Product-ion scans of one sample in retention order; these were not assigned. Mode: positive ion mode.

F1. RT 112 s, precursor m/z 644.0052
169.0567: 663 / 175.0287: 894 / 204.9717: 922 / 275.1248: 720 / 290.9232: 692 / 327.9786: 778 / 335.1386: 807 / 370.9731: 864 / 402.0082: 634 / 442.0071: 807 / 444.0953: 1153 / 518.0078: 750 / 529.1451: 750 / 543.2296: 1009 / 553.0803: 750 / 567.3384: 778 / 583.0297: 663 / 602.0194: 1959 / 608.1499: 807 / 609.9456: 720 / 642.0042: 692 / 644.0102: 10000.

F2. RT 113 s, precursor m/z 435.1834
80.0481: 498 / 110.0709: 1512 / 123.0774: 2454 / 124.0871: 1550 / 164.0742: 461 / 201.1183: 424 / 212.0851: 461 / 221.1374: 498 / 238.0782: 554 / 249.1391: 535 / 251.0824: 554 / 269.0844: 664 / 287.1177: 720 / 288.1214: 480 / 321.1485: 461 / 361.1443: 1310 / 373.9497: 609 / 388.0246: 517 / 409.9804: 480 / 433.1132: 591 / 433.1500: 4446 / 435.1858: 10000.

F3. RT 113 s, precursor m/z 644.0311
105.0688: 6188 / 215.0890: 5475 / 229.0413: 5713 / 236.0522: 6664 / 265.0751: 5951 / 336.0320: 6188 / 343.0919: 10000 / 360.1132: 5475 / 370.9669: 7377 / 390.0786: 5475 / 398.1200: 5713 / 411.8826: 5713 / 426.9334: 7377 / 452.9823: 6188 / 490.0287: 5951 / 537.1910: 6188 / 546.3619: 5713 / 601.1498: 7852 / 626.1967: 5713 / 640.2653: 5713 / 640.9871: 6664 / 642.2538: 6188.

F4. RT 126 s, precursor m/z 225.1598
83.0197: 643 / 86.0962: 614 / 107.0478: 731 / 110.0965: 1024 / 110.9321: 526 / 115.0559: 1111 / 118.9217: 673 / 140.1026: 1462 / 146.0685: 702 / 154.1248: 760 / 154.1626: 1024 / 155.0805: 673 / 159.9699: 1433 / 182.0610: 848 / 183.0750: 673 / 195.0917: 1287 / 196.0612: 555 / 206.1244: 789 / 211.0717: 702 / 225.1608: 10000.

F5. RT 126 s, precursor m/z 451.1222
116.0687: 1121 / 142.9381: 944 / 147.1103: 1033 / 159.0633: 1003 / 161.0557: 649 / 191.0912: 1033 / 193.0479: 708 / 221.0199: 826 / 251.0837: 797 / 274.0683: 679 / 279.1448: 914 / 283.0648: 826 / 283.1158: 826 / 288.1162: 1091 / 328.1500: 856 / 331.1219: 737 / 343.1767: 737 / 347.1560: 679 / 363.1622: 679 / 426.2067: 1003 / 449.1279: 1357 / 451.1240: 10000.

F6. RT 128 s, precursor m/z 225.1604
86.0572: 516 / 91.0544: 751 / 95.0858: 1174 / 98.9863: 516 / 110.0949: 751 / 136.0808: 1033 / 151.0795: 587 / 156.9764: 610 / 157.0750: 446 / 162.0549: 516 / 166.1236: 1503 / 180.0643: 493 / 197.0218: 728 / 208.0049: 423 / 212.0821: 540 / 225.1604: 10000.

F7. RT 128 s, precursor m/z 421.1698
122.0723: 734 / 137.0723: 897 / 138.9789: 1005 / 193.0471: 924 / 220.1281: 870 / 229.0608: 1168 / 241.0981: 707 / 242.0664: 707 / 251.0214: 815 / 257.0353: 951 / 278.1239: 707 / 284.0977: 734 / 308.0893: 870 / 319.2425: 1087 / 321.0716: 707 / 344.1495: 842 / 356.9756: 788 / 362.1661: 815 / 386.2983: 1332 / 400.8357: 761 / 419.1872: 978 / 421.1641: 10000.

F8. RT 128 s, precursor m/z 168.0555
84.9601: 4529 / 102.9705: 749 / 113.0354: 1140 / 115.0032: 1010 / 123.0869: 847 / 126.0461: 912 / 139.0551: 1987 / 139.9856: 717 / 144.9577: 749 / 147.0351: 521 / 148.0572: 1498 / 150.1320: 1108 / 162.0103: 1205 / 168.0561: 10000.

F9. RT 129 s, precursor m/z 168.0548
84.9590: 1600 / 97.9922: 613 / 102.9701: 800 / 119.0014: 640 / 120.9779: 933 / 121.0712: 533 / 123.0432: 560 / 124.9695: 1013 / 126.0434: 906 / 132.9820: 693 / 135.0486: 773 / 139.0539: 1360 / 148.0606: 906 / 149.0224: 853 / 151.0944: 533 / 155.0519: 1093 / 157.0430: 746 / 163.0297: 613 / 168.0543: 10000.

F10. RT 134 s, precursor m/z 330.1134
103.0408: 2334 / 106.0504: 3534 / 109.0127: 2601 / 110.0726: 5935 / 116.0640: 2668 / 122.0694: 3733 / 123.0782: 10000 / 124.0869: 5201 / 137.0862: 3934 / 139.0986: 4135 / 167.0952: 3733 / 190.1064: 2466 / 192.1366: 2601 / 221.1417: 2601 / 222.1462: 4135 / 250.0977: 4202 / 253.1144: 3132 / 265.1252: 3400 / 281.1060: 2867 / 311.1311: 4802 / 311.7961: 2733 / 314.1419: 2401.

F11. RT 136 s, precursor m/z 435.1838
107.9666: 1080 / 116.0607: 895 / 149.0637: 926 / 177.1659: 1296 / 180.0742: 895 / 193.1034: 926 / 205.0610: 926 / 210.0969: 895 / 221.0997: 895 / 225.0834: 1019 / 240.0442: 988 / 260.0301: 895 / 288.9039: 926 / 289.0465: 1698 / 317.0985: 1080 / 322.1457: 1049 / 379.2141: 1019 / 385.1151: 1204 / 417.1762: 1759 / 427.2339: 957 / 433.2899: 926 / 435.1808: 10000.

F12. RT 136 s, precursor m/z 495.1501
123.0734: 651 / 155.0182: 725 / 174.1818: 465 / 199.0917: 539 / 227.0871: 651 / 252.0860: 483 / 256.0445: 520 / 258.0979: 483 / 272.0265: 520 / 273.1011: 483 / 287.0949: 576 / 313.3398: 725 / 338.1374: 483 / 369.0948: 688 / 375.1968: 1525 / 390.6692: 688 / 392.1721: 539 / 398.0471: 502 / 448.0047: 743 / 458.2463: 706 / 493.2231: 6133 / 495.1479: 10000.

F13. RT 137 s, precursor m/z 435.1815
144.0776: 1168 / 147.0835: 962 / 198.9436: 1031 / 200.0643: 1237 / 221.1188: 997 / 225.1181: 1615 / 241.1534: 1100 / 253.1160: 1168 / 269.1059: 1031 / 301.1076: 1203 / 322.1388: 1272 / 343.2018: 997 / 368.0330: 1306 / 368.6595: 1306 / 382.2267: 1306 / 394.1457: 2130 / 411.4576: 1134 / 419.9866: 1031 / 430.0102: 997 / 433.1598: 2474 / 433.2728: 1478 / 435.1836: 10000.

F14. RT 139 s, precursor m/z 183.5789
97.9636: 1373 / 100.9911: 714 / 102.0216: 1044 / 113.9635: 1648 / 113.9972: 989 / 117.0401: 797 / 122.0379: 934 / 126.0445: 2363 / 129.0369: 851 / 138.0466: 1099 / 139.0526: 6317 / 143.0079: 714 / 145.0152: 2500 / 155.1035: 714 / 155.9764: 1593 / 159.9645: 1236 / 161.0273: 961 / 161.0639: 10000 / 162.0672: 2307 / 163.0269: 879 / 181.0138: 879 / 181.0404: 1785.

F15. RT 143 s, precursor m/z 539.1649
128.0396: 6275 / 148.1101: 5685 / 285.1628: 6275 / 298.0861: 6667 / 301.1056: 6862 / 304.1023: 6275 / 304.1382: 6862 / 312.1643: 6275 / 317.1069: 6076 / 319.1236: 5489 / 322.0887: 7058 / 357.2357: 5685 / 406.1572: 5294 / 421.1093: 5685 / 431.0780: 8428 / 439.2426: 6862 / 451.1351: 5881 / 455.7274: 7254 / 460.3150: 5685 / 509.9912: 6076 / 523.2341: 7841 / 537.2560: 10000.

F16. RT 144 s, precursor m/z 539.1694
123.0624: 1141 / 225.0136: 1040 / 249.1628: 1006 / 255.1647: 1276 / 269.1718: 1040 / 293.1746: 973 / 325.1065: 1410 / 328.2194: 973 / 348.1564: 1107 / 365.0786: 973 / 377.6715: 1174 / 397.1508: 1074 / 403.0953: 1309 / 419.2180: 1208 / 428.1734: 1006 / 437.2390: 1779 / 474.2364: 973 / 484.1607: 939 / 537.1813: 1544 / 537.2089: 2316 / 537.2474: 2686 / 539.1773: 10000.

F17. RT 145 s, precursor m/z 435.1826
89.0460: 829 / 107.0841: 1028 / 145.0593: 914 / 157.0986: 857 / 179.1084: 1057 / 184.0792: 1086 / 207.0579: 886 / 215.1395: 886 / 217.1179: 914 / 225.0954: 1115 / 225.1150: 1171 / 279.1364: 2142 / 284.0725: 1143 / 305.0857: 914 / 321.3768: 1086 / 343.1116: 886 / 375.1148: 943 / 381.1512: 829 / 387.2412: 886 / 409.1431: 1086 / 433.2125: 2856 / 435.1839: 10000.

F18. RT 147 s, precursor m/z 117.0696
115.0544: 1431 / 117.0700: 10000.

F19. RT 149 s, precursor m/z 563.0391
293.0122: 10000 / 294.0160: 1759 / 295.0050: 1006 / 482.2632: 423 / 560.1964: 593.

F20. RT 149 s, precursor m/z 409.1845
349.1831: 1148 / 407.1885: 10000 / 409.1867: 809.

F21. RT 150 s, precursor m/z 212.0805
82.9784: 762 / 91.0228: 857 / 101.0040: 595 / 107.0871: 643 / 120.0782: 619 / 126.0436: 524 / 127.0080: 833 / 138.0530: 571 / 141.0528: 714 / 143.9947: 786 / 160.9773: 452 / 161.0665: 3215 / 174.0720: 809 / 179.1015: 547 / 183.0779: 1262 / 189.0482: 619 / 193.0458: 1024 / 195.1200: 476 / 206.9391: 405 / 212.0808: 10000.

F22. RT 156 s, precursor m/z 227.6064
100.9883: 1386 / 145.0189: 2846 / 148.0578: 1049 / 149.0231: 1311 / 153.0921: 974 / 157.1027: 899 / 160.0586: 1423 / 161.0100: 899 / 161.0631: 2434 / 163.0272: 8953 / 167.1211: 1573 / 171.1021: 937 / 174.0677: 2022 / 181.1500: 1161 / 181.9558: 1011 / 182.0731: 1198 / 183.0801: 6479 / 184.0898: 1873 / 189.0469: 3669 / 196.0891: 2922 / 205.0919: 10000 / 207.0544: 5132.

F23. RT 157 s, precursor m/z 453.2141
393.2104: 1301 / 451.2154: 10000 / 453.2144: 842.

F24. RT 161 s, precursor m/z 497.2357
113.0607: 154 / 123.0684: 144 / 173.0799: 144 / 209.0775: 182 / 213.1353: 154 / 249.1228: 235 / 274.9120: 163 / 306.0409: 139 / 345.0664: 139 / 347.1331: 139 / 353.1291: 216 / 360.1044: 144 / 410.0141: 235 / 417.2796: 206 / 445.3256: 163 / 467.2801: 144 / 474.1291: 154 / 494.2302: 418 / 494.2771: 182 / 495.2379: 456 / 495.3093: 187 / 497.2349: 10000.

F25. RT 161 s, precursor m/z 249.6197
83.0482: 827 / 145.0177: 2943 / 145.0668: 769 / 151.0299: 808 / 152.0583: 1385 / 161.0654: 3154 / 163.0285: 5693 / 174.0725: 1769 / 177.0445: 1096 / 183.0779: 3117 / 189.0437: 5444 / 196.0838: 1019 / 203.1446: 788 / 205.0902: 4752 / 207.0540: 5307 / 215.0643: 808 / 218.1047: 1539 / 223.0477: 1039 / 225.0399: 1116 / 227.1046: 10000 / 233.0665: 1039 / 233.1581: 1250.

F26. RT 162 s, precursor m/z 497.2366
437.2357: 1298 / 495.2402: 10000 / 497.2360: 4124.

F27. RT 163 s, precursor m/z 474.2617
87.0445: 429 / 89.0593: 3455 / 103.0387: 442 / 133.0854: 3772 / 177.1122: 1720 / 221.1393: 547 / 459.2799: 10000 / 460.2830: 1438.

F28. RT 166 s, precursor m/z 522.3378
89.0593: 4456 / 133.0857: 5059 / 177.1121: 2050 / 221.1384: 718 / 503.3059: 10000 / 504.3100: 2128 / 505.3123: 521 / 520.3328: 9526 / 522.3391: 493.

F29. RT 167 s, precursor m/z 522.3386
89.0595: 4219 / 133.0856: 4705 / 177.1123: 2152 / 221.1380: 721 / 503.3064: 10000 / 504.3098: 2269 / 505.3128: 602 / 520.3329: 9224 / 522.3390: 534.

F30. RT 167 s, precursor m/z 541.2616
481.2689: 718 / 482.2624: 322 / 498.5079: 328 / 539.2720: 6196 / 541.2592: 10000.

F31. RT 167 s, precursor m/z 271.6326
98.0209: 484 / 145.0177: 1417 / 149.1785: 657 / 161.0665: 3628 / 163.0300: 1590 / 183.0760: 1336 / 189.0457: 1198 / 196.0833: 680 / 198.1108: 484 / 205.0921: 1532 / 207.0567: 3271 / 213.7956: 680 / 225.0645: 1106 / 227.0220: 472 / 227.1059: 1520 / 233.0703: 2615 / 249.1177: 10000 / 250.1099: 968 / 251.0806: 2385 / 251.1205: 714 / 253.0892: 783 / 270.0915: 564.

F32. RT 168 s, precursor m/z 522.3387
89.0597: 4468 / 133.0857: 4890 / 177.1120: 1927 / 221.1384: 585 / 503.3067: 10000 / 504.3103: 1973 / 505.3122: 652 / 520.3329: 8877 / 522.3386: 498.

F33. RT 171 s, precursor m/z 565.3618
89.0594: 4033 / 133.0856: 4233 / 177.1118: 1993 / 221.1384: 655 / 547.3317: 10000 / 548.3356: 2660 / 549.3378: 669 / 565.3625: 4430.

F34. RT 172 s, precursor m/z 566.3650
89.0594: 2141 / 133.0858: 2316 / 177.1120: 1186 / 221.1381: 425 / 547.3330: 5908 / 548.3356: 1499 / 564.3589: 10000 / 566.3640: 544.

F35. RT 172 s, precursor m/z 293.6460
89.0606: 1490 / 90.0616: 1364 / 148.0584: 1010 / 161.0649: 5279 / 163.0285: 2173 / 171.1050: 1389 / 180.1017: 1087 / 183.0794: 3384 / 189.0456: 2325 / 195.0855: 1036 / 196.0836: 1566 / 205.0891: 2880 / 207.0554: 5582 / 218.1003: 1364 / 233.0700: 4800 / 240.1115: 2147 / 249.1190: 4649 / 251.0792: 4924 / 253.0834: 1136 / 271.0573: 1087 / 271.1312: 10000 / 277.0962: 3512.

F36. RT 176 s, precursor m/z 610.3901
89.0594: 1857 / 133.0857: 2288 / 177.1119: 1027 / 591.3586: 4299 / 592.3613: 1099 / 608.3854: 10000 / 610.3890: 586.

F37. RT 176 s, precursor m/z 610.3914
89.0595: 1862 / 133.0858: 1982 / 177.1124: 927 / 591.3588: 4333 / 592.3619: 1155 / 608.3853: 10000 / 610.3920: 649.

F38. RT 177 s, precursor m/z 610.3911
89.0595: 1923 / 133.0857: 2272 / 177.1122: 1133 / 591.3583: 4387 / 592.3640: 1183 / 608.3852: 10000 / 610.3917: 649.

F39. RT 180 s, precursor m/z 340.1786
89.0607: 559 / 90.0638: 267 / 91.0721: 174 / 101.0218: 195 / 117.0914: 195 / 133.0849: 246 / 148.0550: 200 / 164.0714: 626 / 166.0890: 205 / 167.0210: 205 / 168.1054: 205 / 188.1039: 179 / 210.0597: 215 / 221.1271: 205 / 278.2910: 236 / 284.1589: 210 / 303.1555: 200 / 318.2174: 205 / 338.1808: 733 / 338.2350: 210 / 338.6678: 241 / 340.1789: 10000.

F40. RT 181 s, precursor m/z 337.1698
89.0595: 1421 / 133.0852: 1591 / 144.0785: 1045 / 166.0896: 677 / 177.1111: 776 / 178.1133: 395 / 188.1033: 866 / 189.0437: 320 / 207.0510: 508 / 210.1185: 786 / 221.1360: 546 / 233.0697: 353 / 241.1099: 353 / 251.0755: 391 / 277.1012: 696 / 293.1434: 457 / 315.1575: 630 / 318.1929: 320 / 321.1221: 395 / 329.1877: 640 / 331.1758: 334 / 337.1702: 10000.

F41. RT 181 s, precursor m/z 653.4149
87.0443: 404 / 89.0596: 6435 / 131.0696: 575 / 133.0857: 6227 / 175.0972: 475 / 177.1124: 2542 / 221.1355: 597 / 265.1641: 382 / 309.1902: 373 / 635.3850: 8669 / 636.3889: 2999 / 637.3879: 614 / 653.4151: 10000.

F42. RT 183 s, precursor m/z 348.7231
80.0537: 1125 / 89.0590: 10000 / 90.0618: 690 / 102.0677: 598 / 124.0798: 963 / 133.0858: 9243 / 134.0860: 833 / 144.0740: 930 / 146.0948: 598 / 155.0980: 1418 / 177.1135: 5752 / 199.1250: 1503 / 221.1398: 1620 / 243.1509: 559 / 265.1635: 663 / 318.1945: 455 / 340.2078: 905 / 340.7068: 807 / 347.1727: 1191.

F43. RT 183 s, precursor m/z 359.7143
89.0590: 10000 / 90.0612: 906 / 102.0681: 884 / 124.0830: 678 / 133.0868: 7165 / 144.0779: 4574 / 161.0663: 619 / 166.0912: 3175 / 177.1132: 3262 / 188.1046: 5442 / 210.1178: 2703 / 221.1379: 1179 / 232.1264: 1223 / 233.0709: 648 / 243.1512: 1223 / 254.1418: 1046 / 277.0901: 707 / 337.1700: 1996 / 337.6690: 928 / 340.7140: 1208 / 351.1986: 3676 / 351.7046: 995.

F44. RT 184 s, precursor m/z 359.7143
89.0591: 10000 / 133.0857: 4335 / 134.0910: 434 / 144.0768: 3011 / 166.0914: 2873 / 177.1110: 3505 / 188.1010: 1753 / 189.0433: 524 / 207.0541: 675 / 210.1167: 1476 / 221.1428: 1096 / 232.1286: 1927 / 233.0672: 536 / 251.0765: 494 / 254.1465: 1072 / 315.1494: 554 / 337.1737: 602 / 340.2117: 1428 / 340.7154: 1295 / 341.2120: 680 / 351.2016: 4001 / 351.7034: 1355.

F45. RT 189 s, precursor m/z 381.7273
89.0593: 10000 / 90.0608: 1070 / 124.0853: 713 / 133.0871: 6279 / 144.0766: 1265 / 146.0932: 843 / 155.1000: 1029 / 166.0912: 4465 / 177.1112: 3728 / 188.1026: 3113 / 199.1238: 1281 / 210.1155: 3064 / 221.1384: 1548 / 222.1430: 754 / 232.1330: 2163 / 254.1385: 875 / 265.1639: 851 / 359.1830: 1094 / 362.2243: 1710 / 362.7295: 2781 / 373.2144: 3372 / 374.2194: 745.

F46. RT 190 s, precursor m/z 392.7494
80.0539: 687 / 87.0426: 659 / 89.0596: 10000 / 102.0668: 1490 / 124.0812: 920 / 133.0855: 9741 / 134.0882: 920 / 144.0790: 543 / 155.0996: 992 / 166.0906: 665 / 177.1123: 5889 / 199.1246: 1008 / 221.1406: 2627 / 239.1484: 643 / 243.1527: 1030 / 265.1646: 565 / 318.1987: 449 / 384.2302: 759 / 384.7392: 626 / 391.1966: 1041.

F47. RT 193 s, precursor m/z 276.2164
105.0134: 606 / 115.0144: 439 / 118.0864: 3909 / 133.0820: 349 / 135.0418: 349 / 145.0496: 439 / 146.0796: 1149 / 149.0220: 374 / 155.0547: 387 / 162.0862: 335 / 164.0882: 297 / 167.0322: 335 / 186.1817: 349 / 187.1946: 439 / 199.0902: 323 / 203.9038: 245 / 214.1837: 477 / 215.1810: 323 / 218.0554: 464 / 226.0589: 413 / 276.2142: 10000.

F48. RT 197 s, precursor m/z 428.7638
80.0545: 576 / 87.0428: 800 / 89.0595: 9746 / 102.0679: 1587 / 124.0808: 1277 / 131.0722: 428 / 133.0857: 10000 / 134.0884: 676 / 146.0951: 787 / 155.0998: 3130 / 164.1051: 719 / 168.1081: 496 / 177.1118: 5791 / 199.1253: 1321 / 221.1414: 1506 / 243.1523: 595.

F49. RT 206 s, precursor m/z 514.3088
87.0454: 862 / 89.0594: 10000 / 102.0681: 995 / 124.0806: 1135 / 133.0858: 8979 / 134.0894: 750 / 155.0993: 1044 / 175.0967: 760 / 177.1124: 5942 / 188.1025: 1268 / 199.1246: 1387 / 210.1170: 1306 / 221.1382: 2184 / 243.1487: 883 / 265.1604: 1167 / 274.1775: 910 / 494.3095: 878 / 502.8197: 1885 / 503.3224: 1461 / 505.2937: 2563 / 505.7912: 1130 / 511.8310: 991.

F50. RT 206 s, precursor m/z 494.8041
80.0548: 2166 / 87.0456: 789 / 89.0592: 7710 / 103.0360: 1239 / 124.0834: 1251 / 133.0859: 10000 / 134.0891: 926 / 144.0745: 751 / 146.0935: 889 / 155.0981: 2866 / 164.1056: 1127 / 177.1125: 5718 / 199.1255: 1076 / 221.1372: 1652 / 222.1492: 626 / 283.1712: 1377 / 310.1935: 701 / 353.2151: 638 / 366.1462: 663 / 437.1361: 663 / 491.7683: 776 / 493.3036: 714.

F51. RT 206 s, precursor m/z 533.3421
89.0597: 7417 / 102.0679: 1000 / 133.0858: 10000 / 144.0748: 903 / 177.1119: 3418 / 188.1052: 1547 / 193.0517: 2983 / 199.1264: 1503 / 210.1178: 908 / 221.1394: 2542 / 243.1547: 890 / 254.1419: 1172 / 265.1644: 1683 / 276.1589: 1326 / 516.3179: 2021 / 516.8151: 1282 / 524.8271: 6553 / 525.3304: 3823 / 525.8326: 854 / 527.3058: 3503 / 527.8117: 1202 / 533.3419: 2458.

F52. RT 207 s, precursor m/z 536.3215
89.0596: 9019 / 133.0858: 10000 / 144.0775: 1118 / 177.1135: 5249 / 188.1039: 1252 / 193.0487: 3054 / 210.1163: 1174 / 221.1393: 3240 / 232.1277: 1708 / 243.1526: 1434 / 254.1439: 1434 / 276.1581: 1484 / 516.8175: 1068 / 519.2432: 1318 / 524.8270: 3994 / 525.3329: 2195 / 525.8268: 1262 / 527.3061: 6128 / 527.8076: 3298 / 528.3109: 1216 / 533.8389: 1420 / 536.3197: 2218.

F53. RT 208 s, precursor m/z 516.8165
80.0536: 1395 / 87.0426: 869 / 89.0589: 7310 / 102.0674: 1410 / 117.0916: 480 / 131.0701: 1067 / 133.0858: 10000 / 134.0887: 747 / 142.0920: 526 / 146.0931: 701 / 155.0998: 1356 / 175.0998: 846 / 177.1125: 6553 / 186.1192: 648 / 193.0512: 472 / 199.1274: 2096 / 221.1399: 3315 / 222.1394: 632 / 230.1579: 457 / 243.1484: 1128 / 276.1601: 770 / 283.1718: 762.

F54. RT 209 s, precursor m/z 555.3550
89.0594: 9414 / 133.0859: 10000 / 144.0771: 1378 / 155.0984: 1045 / 177.1123: 3560 / 188.1026: 1561 / 210.1164: 867 / 221.1401: 2554 / 232.1322: 1023 / 243.1519: 840 / 252.1689: 872 / 254.1411: 1395 / 265.1683: 1449 / 276.1554: 894 / 538.3314: 1664 / 538.8266: 862 / 546.8436: 5688 / 547.3416: 3247 / 547.8453: 1449 / 549.3195: 2935 / 549.8196: 1190 / 555.3574: 3328.

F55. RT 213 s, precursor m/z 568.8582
80.0546: 724 / 87.0435: 1902 / 89.0584: 7920 / 102.0668: 704 / 103.0403: 620 / 124.0816: 1292 / 133.0854: 10000 / 147.0633: 819 / 155.1030: 924 / 159.1027: 861 / 166.0923: 1030 / 177.1120: 5327 / 188.1029: 1355 / 199.1293: 1608 / 210.1217: 861 / 221.1398: 2112 / 243.1530: 1617 / 265.1651: 2573 / 287.1838: 672 / 309.1918: 935 / 567.2944: 1943 / 568.8534: 883.

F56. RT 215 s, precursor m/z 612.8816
89.0597: 10000 / 90.0629: 709 / 117.0899: 1377 / 124.0812: 1390 / 133.0849: 7686 / 175.0951: 681 / 177.1111: 4053 / 178.1194: 695 / 188.1032: 784 / 199.1264: 1301 / 221.1376: 2491 / 230.1546: 874 / 232.1341: 764 / 243.1512: 1659 / 265.1666: 2024 / 283.1807: 737 / 343.1689: 702 / 397.2425: 1493 / 468.2499: 1417 / 604.3736: 1053 / 611.3357: 2484 / 612.8839: 2423.

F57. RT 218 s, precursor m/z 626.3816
89.0603: 1846 / 133.0848: 2388 / 177.1151: 1110 / 199.1251: 842 / 221.1405: 1245 / 247.9360: 530 / 301.1578: 456 / 323.1625: 1398 / 324.1632: 489 / 341.1721: 534 / 351.9598: 481 / 413.9774: 428 / 456.9872: 423 / 478.9867: 485 / 541.0062: 604 / 623.0335: 10000 / 623.8697: 583 / 624.0325: 2347.

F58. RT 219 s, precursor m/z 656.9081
89.0594: 10000 / 117.0900: 865 / 124.0834: 1514 / 133.0835: 6440 / 166.0935: 1631 / 175.0952: 882 / 177.1120: 3477 / 199.1231: 1182 / 221.1371: 3462 / 243.1538: 981 / 263.1533: 1132 / 283.1718: 1381 / 295.6865: 1115 / 296.1911: 1315 / 319.1634: 799 / 320.1833: 965 / 342.1599: 898 / 384.2456: 749 / 604.3696: 782 / 653.3652: 981 / 655.3470: 1381 / 656.9061: 1498.

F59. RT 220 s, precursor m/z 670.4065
89.0604: 5430 / 102.0664: 1735 / 107.0917: 677 / 131.0649: 988 / 133.0854: 10000 / 166.0910: 988 / 177.1126: 5527 / 199.0991: 748 / 199.1280: 945 / 221.1369: 3850 / 243.1478: 1989 / 265.1689: 2242 / 266.1628: 917 / 283.1656: 705 / 287.1789: 1044 / 531.2082: 691 / 659.4033: 1439 / 659.8882: 748 / 663.9000: 875 / 667.8990: 4175 / 668.3965: 3442 / 668.9033: 1580.

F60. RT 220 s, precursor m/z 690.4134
87.0452: 1914 / 89.0594: 8877 / 90.0621: 907 / 102.0678: 894 / 133.0858: 9800 / 144.0791: 2115 / 177.1128: 3967 / 221.1395: 1033 / 389.1920: 932 / 401.1498: 831 / 670.8992: 945 / 678.9217: 4067 / 679.4183: 3376 / 679.9252: 1738 / 680.9459: 907 / 681.4000: 1083 / 681.9017: 2393 / 687.3770: 1322 / 687.4327: 7798 / 687.9343: 10000 / 688.4364: 4370 / 690.4105: 3525.

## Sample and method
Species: Homo sapiens
Instrument: maXis
Study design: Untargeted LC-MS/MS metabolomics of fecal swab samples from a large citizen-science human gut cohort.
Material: feces
Extract: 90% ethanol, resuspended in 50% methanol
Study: AmericanGut3K dataset
